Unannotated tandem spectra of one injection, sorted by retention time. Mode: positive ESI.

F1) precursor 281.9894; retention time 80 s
peak 281.9889 I=319; peak 263.9791 I=39; peak 237.9971 I=57; peak 235.9851 I=47; peak 217.9748 I=29; peak 191.9940 I=140
peak 165.9769 I=42; peak 150.0785 I=999; peak 148.0213 I=26; peak 132.0840 I=27; peak 122.0103 I=33; peak 121.0848 I=40
peak 120.0798 I=40; peak 84.0810 I=29

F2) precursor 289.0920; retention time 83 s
peak 289.0910 I=116; peak 226.9857 I=107; peak 222.9027 I=103; peak 189.1232 I=247; peak 187.9790 I=99; peak 160.0441 I=155
peak 152.1102 I=116; peak 136.0857 I=99; peak 127.0396 I=999; peak 125.9842 I=103; peak 122.0655 I=109; peak 116.0756 I=109
peak 97.1027 I=112; peak 86.0948 I=221

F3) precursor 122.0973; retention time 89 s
peak 122.0988 I=82; peak 120.0792 I=119; peak 107.0712 I=75; peak 106.0751 I=145; peak 105.0707 I=999; peak 105.0466 I=193
peak 103.0549 I=887; peak 102.0488 I=83; peak 95.0485 I=221; peak 92.0579 I=79; peak 81.0615 I=69; peak 79.0549 I=612
peak 78.9856 I=73; peak 77.0390 I=470

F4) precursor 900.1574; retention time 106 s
peak 653.7051 I=32; peak 281.1443 I=53; peak 280.1844 I=49; peak 280.1404 I=183; peak 279.1348 I=999; peak 262.1121 I=40
peak 214.1310 I=29; peak 147.0451 I=87; peak 137.0792 I=74; peak 136.0764 I=153; peak 132.0678 I=47; peak 120.0831 I=57
peak 117.0744 I=54; peak 116.0711 I=321

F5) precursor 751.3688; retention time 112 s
peak 751.3774 I=999; peak 602.0312 I=144; peak 534.5710 I=149; peak 510.7883 I=146; peak 508.2002 I=151; peak 468.2174 I=139
peak 451.1899 I=153; peak 360.9761 I=135; peak 301.1826 I=216; peak 284.0996 I=156; peak 245.1690 I=163; peak 244.1593 I=209
peak 155.0851 I=132; peak 129.1013 I=193

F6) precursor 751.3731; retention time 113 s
peak 751.3765 I=999; peak 594.5306 I=107; peak 572.3825 I=139; peak 540.0112 I=101; peak 453.1401 I=115; peak 451.2091 I=103
peak 423.2027 I=123; peak 382.0770 I=111; peak 380.1663 I=97; peak 301.1836 I=290; peak 260.0811 I=115; peak 244.1749 I=125
peak 226.1178 I=165; peak 169.0992 I=145

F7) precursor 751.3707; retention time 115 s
peak 751.3702 I=999; peak 469.2763 I=164; peak 451.2033 I=190; peak 429.8688 I=70; peak 395.6603 I=65; peak 302.1858 I=65
peak 301.1922 I=156; peak 244.1658 I=205; peak 231.0050 I=77; peak 226.1202 I=98; peak 226.0804 I=74; peak 202.0137 I=87
peak 130.0782 I=65; peak 127.0952 I=72

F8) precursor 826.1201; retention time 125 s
peak 636.0728 I=13; peak 624.0382 I=30; peak 623.0331 I=142; peak 622.0289 I=999; peak 592.1025 I=14; peak 540.0120 I=21
peak 413.9774 I=24; peak 354.1597 I=16; peak 213.0403 I=14; peak 205.0981 I=153; peak 189.0755 I=87; peak 188.0716 I=477
peak 159.0904 I=17; peak 146.0632 I=31

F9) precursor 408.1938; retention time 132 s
peak 309.1804 I=207; peak 262.1313 I=201; peak 245.1121 I=430; peak 244.1192 I=415; peak 231.1709 I=186; peak 205.0958 I=324
peak 196.0956 I=294; peak 188.0715 I=999; peak 173.0502 I=245; peak 146.0627 I=245; peak 136.0755 I=199; peak 135.0662 I=164
peak 129.1073 I=229; peak 84.0825 I=178

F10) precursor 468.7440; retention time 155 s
peak 466.2428 I=112; peak 448.2288 I=82; peak 365.1990 I=143; peak 251.1492 I=151; peak 244.0958 I=80; peak 223.1547 I=90
peak 215.1023 I=123; peak 188.1116 I=107; peak 187.1093 I=999; peak 142.0868 I=86; peak 127.0873 I=62; peak 116.0724 I=92
peak 110.0723 I=307; peak 86.0974 I=75

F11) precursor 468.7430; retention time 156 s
peak 466.2367 I=82; peak 365.1958 I=77; peak 251.1509 I=156; peak 234.1207 I=62; peak 229.1539 I=91; peak 223.1549 I=79
peak 215.1049 I=76; peak 188.1116 I=66; peak 187.1091 I=999; peak 142.0870 I=110; peak 127.0898 I=62; peak 116.0725 I=106
peak 110.0731 I=252; peak 86.0974 I=60

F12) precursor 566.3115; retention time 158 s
peak 550.2853 I=92; peak 526.3186 I=156; peak 525.3138 I=278; peak 437.2012 I=417; peak 409.2109 I=435; peak 367.2368 I=82
peak 339.1418 I=147; peak 338.1359 I=388; peak 310.2139 I=90; peak 197.1296 I=261; peak 173.0945 I=119; peak 170.1369 I=139
peak 169.1346 I=999; peak 155.0843 I=194

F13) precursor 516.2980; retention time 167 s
peak 342.2062 I=195; peak 251.1508 I=199; peak 229.1536 I=235; peak 229.1184 I=358; peak 223.1537 I=205; peak 201.1213 I=364
peak 183.1521 I=233; peak 181.0982 I=415; peak 169.1385 I=205; peak 136.0747 I=273; peak 116.0727 I=999; peak 112.0869 I=193
peak 110.0751 I=322; peak 86.0987 I=419

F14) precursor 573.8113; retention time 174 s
peak 494.2370 I=135; peak 458.1859 I=128; peak 404.7326 I=153; peak 393.2289 I=167; peak 244.0898 I=165; peak 229.1552 I=999
peak 215.1041 I=202; peak 213.1574 I=194; peak 211.1451 I=236; peak 187.1034 I=369; peak 185.1655 I=392; peak 116.0712 I=847
peak 110.0724 I=199; peak 86.0957 I=154

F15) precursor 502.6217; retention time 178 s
peak 437.2064 I=142; peak 258.1113 I=166; peak 231.1203 I=218; peak 230.1152 I=152; peak 229.1533 I=999; peak 195.0838 I=168
peak 169.1314 I=180; peak 167.0800 I=142; peak 132.1006 I=144; peak 127.0866 I=285; peak 116.0717 I=159; peak 86.0980 I=233
peak 84.0464 I=252; peak 83.0624 I=146

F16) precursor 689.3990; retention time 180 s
peak 686.4012 I=205; peak 496.2775 I=131; peak 470.2768 I=157; peak 439.2455 I=149; peak 393.2491 I=206; peak 326.1731 I=360
peak 308.1634 I=168; peak 280.1689 I=253; peak 254.1500 I=130; peak 229.1552 I=999; peak 209.0945 I=201; peak 199.1087 I=127
peak 169.1392 I=153; peak 86.0969 I=270

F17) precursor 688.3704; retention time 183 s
peak 573.3160 I=236; peak 551.2880 I=144; peak 550.2852 I=330; peak 438.2063 I=344; peak 437.2013 I=999; peak 410.2134 I=207
peak 409.2100 I=560; peak 357.1865 I=151; peak 339.2272 I=140; peak 338.1355 I=654; peak 197.1262 I=352; peak 170.1374 I=254
peak 169.1346 I=912; peak 116.0703 I=294

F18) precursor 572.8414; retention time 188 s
peak 557.2119 I=97; peak 552.0953 I=98; peak 494.0049 I=147; peak 468.5075 I=120; peak 467.2418 I=107; peak 353.2448 I=102
peak 343.1628 I=184; peak 230.1487 I=136; peak 229.1552 I=999; peak 229.1209 I=118; peak 187.1052 I=95; peak 182.0277 I=107
peak 116.0725 I=270; peak 86.1037 I=120

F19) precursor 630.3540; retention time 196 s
peak 627.3608 I=176; peak 627.3196 I=146; peak 613.3699 I=191; peak 502.9458 I=146; peak 458.1954 I=151; peak 446.2033 I=141
peak 354.9171 I=141; peak 344.1404 I=161; peak 341.7064 I=154; peak 229.1563 I=999; peak 201.1322 I=143; peak 199.1108 I=224
peak 187.1059 I=254; peak 142.9517 I=148

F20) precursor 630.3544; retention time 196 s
peak 571.2626 I=32; peak 494.2508 I=34; peak 477.2377 I=30; peak 458.1884 I=49; peak 251.1501 I=43; peak 230.1618 I=197
peak 229.1545 I=999; peak 227.1005 I=40; peak 188.1042 I=39; peak 187.1096 I=134; peak 142.0884 I=26; peak 120.0821 I=33
peak 110.0732 I=66; peak 97.0317 I=28

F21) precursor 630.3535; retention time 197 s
peak 607.3318 I=32; peak 571.2686 I=90; peak 461.2915 I=50; peak 458.1857 I=43; peak 376.2049 I=30; peak 344.1540 I=26
peak 342.2374 I=30; peak 287.1837 I=31; peak 251.1479 I=52; peak 230.1566 I=173; peak 229.1556 I=999; peak 215.1062 I=69
peak 187.1072 I=214; peak 110.0749 I=58

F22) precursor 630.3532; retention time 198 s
peak 589.3030 I=29; peak 543.2859 I=44; peak 494.2368 I=38; peak 461.2859 I=43; peak 458.1879 I=60; peak 365.1857 I=37
peak 344.1384 I=32; peak 251.1509 I=42; peak 230.1581 I=111; peak 229.1553 I=999; peak 215.1021 I=41; peak 187.1089 I=231
peak 183.1478 I=33; peak 110.0707 I=50

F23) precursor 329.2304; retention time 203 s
peak 329.2320 I=999; peak 321.0902 I=98; peak 258.8601 I=92; peak 234.0660 I=102; peak 210.8545 I=105; peak 205.9747 I=121
peak 205.9022 I=100; peak 198.0605 I=92; peak 196.9342 I=138; peak 156.0520 I=134; peak 147.1180 I=92; peak 146.0312 I=107
peak 99.9863 I=90; peak 87.0637 I=90

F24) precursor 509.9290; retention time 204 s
peak 505.2375 I=367; peak 458.7411 I=999; peak 458.1821 I=425; peak 439.2023 I=387; peak 435.4125 I=400; peak 430.2389 I=400
peak 424.8853 I=374; peak 368.8797 I=425; peak 357.2079 I=400; peak 213.0864 I=535; peak 169.1357 I=367; peak 167.0824 I=857
peak 129.0669 I=496; peak 86.0985 I=516

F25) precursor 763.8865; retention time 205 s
peak 763.8827 I=999; peak 760.3603 I=113; peak 731.8977 I=113; peak 707.8423 I=111; peak 670.0270 I=113; peak 630.3230 I=111
peak 624.8266 I=141; peak 585.8599 I=125; peak 357.0283 I=119; peak 338.2422 I=107; peak 333.0623 I=340; peak 219.1058 I=127
peak 172.1144 I=141; peak 140.0684 I=139

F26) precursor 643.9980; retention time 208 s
peak 585.0239 I=130; peak 524.2488 I=117; peak 513.6272 I=171; peak 478.2850 I=119; peak 475.1762 I=122; peak 456.8803 I=182
peak 421.9925 I=164; peak 411.0900 I=176; peak 364.1299 I=145; peak 344.0014 I=143; peak 333.0585 I=999; peak 298.1536 I=156
peak 287.1750 I=125; peak 272.1637 I=117

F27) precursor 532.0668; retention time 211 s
peak 532.0699 I=213; peak 442.2074 I=95; peak 442.0850 I=108; peak 367.0573 I=93; peak 320.1138 I=103; peak 286.9500 I=105
peak 249.0599 I=93; peak 241.0833 I=93; peak 219.9216 I=91; peak 184.0280 I=108; peak 182.0278 I=999; peak 144.0488 I=150
peak 139.0433 I=91; peak 94.0686 I=150

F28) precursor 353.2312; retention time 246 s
peak 353.2309 I=999; peak 351.2161 I=136; peak 351.1856 I=147; peak 333.1769 I=123; peak 304.1511 I=95; peak 292.1375 I=150
peak 289.0407 I=102; peak 233.1306 I=111; peak 226.0822 I=163; peak 205.0568 I=106; peak 200.8798 I=130; peak 191.0128 I=137
peak 185.9537 I=95; peak 149.0928 I=104

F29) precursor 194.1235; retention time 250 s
peak 153.0478 I=78; peak 151.0515 I=82; peak 150.9723 I=69; peak 147.0559 I=64; peak 144.9664 I=78; peak 136.0457 I=133
peak 135.0441 I=999; peak 118.0349 I=66; peak 110.9763 I=64; peak 108.0527 I=64; peak 107.9305 I=84; peak 107.0505 I=500
peak 106.0033 I=84; peak 84.9642 I=80

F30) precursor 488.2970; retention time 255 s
peak 488.2970 I=999; peak 472.2864 I=26; peak 470.2919 I=152; peak 452.2858 I=23; peak 423.8874 I=19; peak 414.2738 I=27
peak 413.2708 I=99; peak 412.2884 I=27; peak 346.9264 I=23; peak 339.2493 I=29; peak 337.2532 I=20; peak 311.0767 I=20
peak 284.8022 I=20; peak 109.1017 I=24

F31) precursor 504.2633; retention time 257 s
peak 504.2617 I=999; peak 486.2527 I=189; peak 478.2863 I=51; peak 469.2432 I=38; peak 468.2544 I=51; peak 460.2656 I=41
peak 450.2180 I=47; peak 425.7372 I=41; peak 423.2447 I=30; peak 407.1882 I=43; peak 330.1743 I=32; peak 328.1247 I=29
peak 232.9324 I=36; peak 148.9813 I=32

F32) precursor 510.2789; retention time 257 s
peak 510.2812 I=999; peak 492.2684 I=101; peak 477.9142 I=100; peak 474.2567 I=106; peak 454.0735 I=75; peak 441.2426 I=109
peak 417.0144 I=108; peak 345.0551 I=90; peak 267.0327 I=80; peak 264.1055 I=104; peak 196.1046 I=106; peak 192.1024 I=104
peak 171.1024 I=121; peak 148.0447 I=75

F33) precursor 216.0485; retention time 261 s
peak 216.0470 I=999; peak 201.0250 I=566; peak 198.0381 I=118; peak 188.0528 I=98; peak 184.0670 I=165; peak 172.9555 I=134
peak 171.0470 I=134; peak 167.9594 I=142; peak 166.9436 I=111; peak 161.0416 I=106; peak 149.9408 I=100; peak 134.9264 I=118
peak 131.9311 I=415; peak 98.9774 I=95

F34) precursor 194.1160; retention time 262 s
peak 192.0116 I=91; peak 181.1383 I=99; peak 180.9108 I=225; peak 149.0964 I=101; peak 148.9166 I=89; peak 136.9321 I=174
peak 135.0447 I=999; peak 118.9227 I=158; peak 108.0585 I=107; peak 108.0134 I=97; peak 107.0481 I=590; peak 104.9603 I=89
peak 90.9031 I=105; peak 79.0509 I=89

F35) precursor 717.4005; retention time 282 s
peak 622.0309 I=78; peak 539.7471 I=86; peak 489.2674 I=86; peak 371.2532 I=100; peak 358.2782 I=153; peak 357.2786 I=999
peak 339.2695 I=192; peak 271.1119 I=76; peak 263.1966 I=148; peak 202.1666 I=78; peak 187.0748 I=111; peak 183.1012 I=111
peak 181.0689 I=83; peak 88.0422 I=101

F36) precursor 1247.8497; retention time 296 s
peak 855.5299 I=44; peak 841.5699 I=94; peak 840.5664 I=318; peak 839.5638 I=607; peak 818.5865 I=49; peak 817.5815 I=37
peak 632.4137 I=34; peak 449.2891 I=61; peak 433.2831 I=36; peak 432.2818 I=241; peak 431.2776 I=999; peak 426.3226 I=59
peak 373.2747 I=87; peak 355.2657 I=45

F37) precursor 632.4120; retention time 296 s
peak 483.2632 I=52; peak 466.2567 I=85; peak 465.2526 I=224; peak 448.2427 I=58; peak 447.2416 I=153; peak 431.2764 I=117
peak 410.2586 I=29; peak 374.2802 I=60; peak 373.2744 I=198; peak 357.2686 I=52; peak 356.2683 I=234; peak 355.2640 I=999
peak 259.1673 I=23; peak 245.1537 I=32

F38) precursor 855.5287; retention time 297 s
peak 855.5318 I=999; peak 651.3856 I=74; peak 604.2115 I=61; peak 593.1799 I=64; peak 484.2654 I=82; peak 483.2676 I=74
peak 466.2554 I=237; peak 465.2557 I=645; peak 453.2571 I=110; peak 448.2531 I=130; peak 447.2493 I=524; peak 446.1680 I=64
peak 431.2795 I=159; peak 355.2635 I=93

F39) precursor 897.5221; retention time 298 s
peak 862.5292 I=39; peak 861.5436 I=43; peak 856.5353 I=71; peak 814.3104 I=41; peak 492.2392 I=48; peak 491.2353 I=308
peak 490.2364 I=269; peak 489.2354 I=999; peak 465.2554 I=52; peak 453.2600 I=131; peak 432.2773 I=115; peak 431.2769 I=144
peak 373.2764 I=66; peak 355.2635 I=116

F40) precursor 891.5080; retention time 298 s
peak 858.3517 I=187; peak 857.5248 I=417; peak 856.5289 I=597; peak 856.4646 I=151; peak 855.5311 I=999; peak 489.2370 I=367
peak 486.2827 I=165; peak 466.2489 I=352; peak 465.2469 I=290; peak 447.2364 I=244; peak 432.2849 I=280; peak 431.2817 I=439
peak 373.2772 I=189; peak 356.2689 I=175

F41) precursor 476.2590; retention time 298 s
peak 473.3077 I=54; peak 466.2574 I=370; peak 465.2500 I=465; peak 454.2662 I=62; peak 448.2422 I=101; peak 447.2447 I=508
peak 430.2559 I=56; peak 429.2346 I=72; peak 357.2650 I=82; peak 356.2663 I=99; peak 355.2637 I=999; peak 254.1965 I=60
peak 246.1517 I=52; peak 147.1157 I=74

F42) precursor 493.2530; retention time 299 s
peak 484.2673 I=141; peak 483.2709 I=129; peak 467.2543 I=97; peak 466.2484 I=356; peak 465.2548 I=999; peak 456.2492 I=164
peak 455.2611 I=101; peak 448.2601 I=348; peak 447.2468 I=767; peak 432.2777 I=173; peak 431.2787 I=534; peak 429.2330 I=238
peak 355.2656 I=384; peak 149.9611 I=115

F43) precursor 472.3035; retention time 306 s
peak 472.3011 I=999; peak 449.2580 I=426; peak 431.2477 I=280; peak 414.9579 I=106; peak 413.2274 I=100; peak 406.9283 I=108
peak 397.2672 I=304; peak 335.9848 I=106; peak 332.8640 I=116; peak 331.9360 I=106; peak 316.8935 I=132; peak 216.8740 I=119
peak 214.8746 I=185; peak 133.9937 I=106

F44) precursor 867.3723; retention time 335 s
peak 702.1207 I=76; peak 642.7498 I=97; peak 589.2573 I=79; peak 562.6642 I=82; peak 549.0195 I=79; peak 471.7261 I=74
peak 456.1800 I=77; peak 455.8796 I=74; peak 455.1686 I=268; peak 454.1757 I=324; peak 453.1642 I=999; peak 369.1581 I=70
peak 357.1750 I=88; peak 333.2012 I=70

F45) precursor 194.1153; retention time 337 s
peak 172.9538 I=56; peak 154.9401 I=62; peak 154.0405 I=75; peak 152.9538 I=59; peak 135.0454 I=999; peak 133.0738 I=69
peak 130.9439 I=68; peak 120.9912 I=59; peak 119.9616 I=65; peak 108.0577 I=103; peak 107.0509 I=453; peak 97.9925 I=55
peak 80.0608 I=74; peak 77.0384 I=59

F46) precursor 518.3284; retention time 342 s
peak 460.9767 I=171; peak 429.2228 I=198; peak 419.0327 I=154; peak 412.3538 I=144; peak 389.2136 I=144; peak 373.2339 I=130
peak 367.0398 I=149; peak 335.2639 I=157; peak 323.9856 I=144; peak 321.0415 I=130; peak 250.0679 I=154; peak 184.0725 I=999
peak 160.0484 I=127; peak 104.1073 I=152

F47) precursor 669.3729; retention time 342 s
peak 669.3738 I=999; peak 598.3102 I=161; peak 593.2479 I=133; peak 586.9020 I=116; peak 554.9828 I=133; peak 553.3256 I=118
peak 502.9874 I=141; peak 472.3023 I=108; peak 443.8843 I=96; peak 363.3305 I=108; peak 331.0503 I=106; peak 295.8675 I=106
peak 155.9698 I=113; peak 126.0555 I=106

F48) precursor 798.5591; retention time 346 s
peak 674.8439 I=78; peak 659.9934 I=81; peak 580.6403 I=88; peak 540.5413 I=102; peak 539.5304 I=345; peak 538.5197 I=999
peak 523.8361 I=81; peak 520.5076 I=139; peak 510.0599 I=104; peak 479.3311 I=81; peak 449.2037 I=78; peak 371.6829 I=77
peak 312.2809 I=132; peak 241.8609 I=104

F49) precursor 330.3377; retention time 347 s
peak 330.3352 I=999; peak 286.3159 I=161; peak 283.0772 I=59; peak 257.9584 I=70; peak 247.0849 I=62; peak 190.9764 I=74
peak 181.1296 I=60; peak 170.0865 I=66; peak 164.0355 I=59; peak 158.9065 I=68; peak 139.0076 I=63; peak 123.0498 I=86
peak 84.9597 I=115; peak 80.9492 I=68

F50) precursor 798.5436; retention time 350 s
peak 616.1359 I=91; peak 590.5055 I=84; peak 539.5225 I=563; peak 538.5144 I=999; peak 518.9719 I=81; peak 453.4254 I=121
peak 421.9707 I=84; peak 357.2846 I=83; peak 313.2891 I=103; peak 312.2861 I=362; peak 264.2705 I=83; peak 179.0732 I=94
peak 178.8874 I=83; peak 146.9642 I=101

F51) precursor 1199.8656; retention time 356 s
peak 809.5797 I=42; peak 808.5777 I=148; peak 807.5742 I=268; peak 434.2970 I=39; peak 433.2926 I=161; peak 417.2894 I=42
peak 416.2860 I=267; peak 415.2825 I=999

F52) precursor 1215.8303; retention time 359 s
peak 829.5511 I=33; peak 827.5394 I=18; peak 826.5450 I=32; peak 825.5425 I=184; peak 824.5429 I=523; peak 824.0521 I=17
peak 823.5395 I=999; peak 821.5250 I=11; peak 627.3944 I=26; peak 449.2580 I=19; peak 437.2652 I=30; peak 433.2605 I=11
peak 432.2565 I=16; peak 431.2561 I=41

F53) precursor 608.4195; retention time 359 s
peak 467.2693 I=112; peak 450.2616 I=45; peak 449.2606 I=235; peak 431.2474 I=129; peak 412.2755 I=55; peak 359.2840 I=51
peak 358.2822 I=263; peak 357.2794 I=999; peak 339.2691 I=35; peak 321.2588 I=31; peak 275.2044 I=40; peak 221.1571 I=39
peak 215.1827 I=35; peak 135.1164 I=30

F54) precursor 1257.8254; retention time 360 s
peak 868.5323 I=16; peak 867.5364 I=43; peak 866.5310 I=36; peak 865.5311 I=76; peak 863.5291 I=12; peak 861.4934 I=13
peak 830.5746 I=20; peak 829.5273 I=12; peak 476.2383 I=87; peak 475.2375 I=395; peak 474.2495 I=223; peak 473.2392 I=999
peak 437.2620 I=14

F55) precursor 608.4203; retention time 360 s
peak 608.4211 I=65; peak 467.2700 I=41; peak 450.2580 I=110; peak 449.2538 I=134; peak 431.2507 I=96; peak 429.2309 I=46
peak 421.2769 I=41; peak 412.2726 I=77; peak 403.7746 I=60; peak 358.2848 I=341; peak 357.2788 I=999; peak 339.2663 I=43
peak 321.2608 I=41; peak 135.1159 I=76

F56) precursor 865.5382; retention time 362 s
peak 770.1988 I=93; peak 637.8577 I=71; peak 549.0161 I=77; peak 494.7440 I=77; peak 489.2235 I=78; peak 475.2394 I=337
peak 474.2509 I=193; peak 473.2419 I=999; peak 471.2353 I=78; peak 450.2539 I=80; peak 449.2647 I=71; peak 437.2667 I=363
peak 337.2781 I=76; peak 80.9517 I=100

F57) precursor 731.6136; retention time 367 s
peak 557.1559 I=26; peak 529.2012 I=23; peak 489.8484 I=39; peak 469.2563 I=26; peak 447.7622 I=23; peak 337.2316 I=29
peak 257.9523 I=32; peak 185.0761 I=104; peak 184.1101 I=25; peak 184.0743 I=999; peak 124.9995 I=69; peak 99.0441 I=27
peak 95.0851 I=23; peak 86.0975 I=111

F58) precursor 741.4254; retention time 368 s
peak 741.4359 I=999; peak 566.3119 I=94; peak 555.0473 I=85; peak 520.9487 I=90; peak 506.7482 I=85; peak 462.1184 I=98
peak 459.2558 I=126; peak 451.7346 I=85; peak 444.8076 I=100; peak 423.9124 I=87; peak 270.9741 I=88; peak 185.0746 I=85
peak 184.0673 I=94; peak 109.1005 I=142

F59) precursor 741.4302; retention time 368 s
peak 741.4307 I=999; peak 738.5220 I=77; peak 611.5010 I=41; peak 592.2518 I=50; peak 493.6969 I=40; peak 483.2453 I=39
peak 380.1904 I=47; peak 334.8516 I=40; peak 278.8159 I=47; peak 264.2706 I=42; peak 255.0339 I=41; peak 205.0911 I=40
peak 184.0784 I=40; peak 115.9639 I=52

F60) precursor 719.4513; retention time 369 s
peak 579.5487 I=126; peak 522.9260 I=137; peak 468.6583 I=200; peak 459.0719 I=110; peak 413.2122 I=115; peak 390.0503 I=122
peak 370.9830 I=140; peak 363.8676 I=97; peak 361.9387 I=90; peak 312.2892 I=142; peak 282.2808 I=115; peak 204.0872 I=85
peak 184.0744 I=999; peak 132.0481 I=133

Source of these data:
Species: Bacteroides dorei
MS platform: maXis
This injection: medium: fecal culture medium with bile salts; method: polar C18 reverse phase, positive ESI, maXis Q-ToF; extract: methanol; strain: Bacteroides dorei CL02T12C06; material: bacterial culture; time: 72 h anaerobic incubation
Study: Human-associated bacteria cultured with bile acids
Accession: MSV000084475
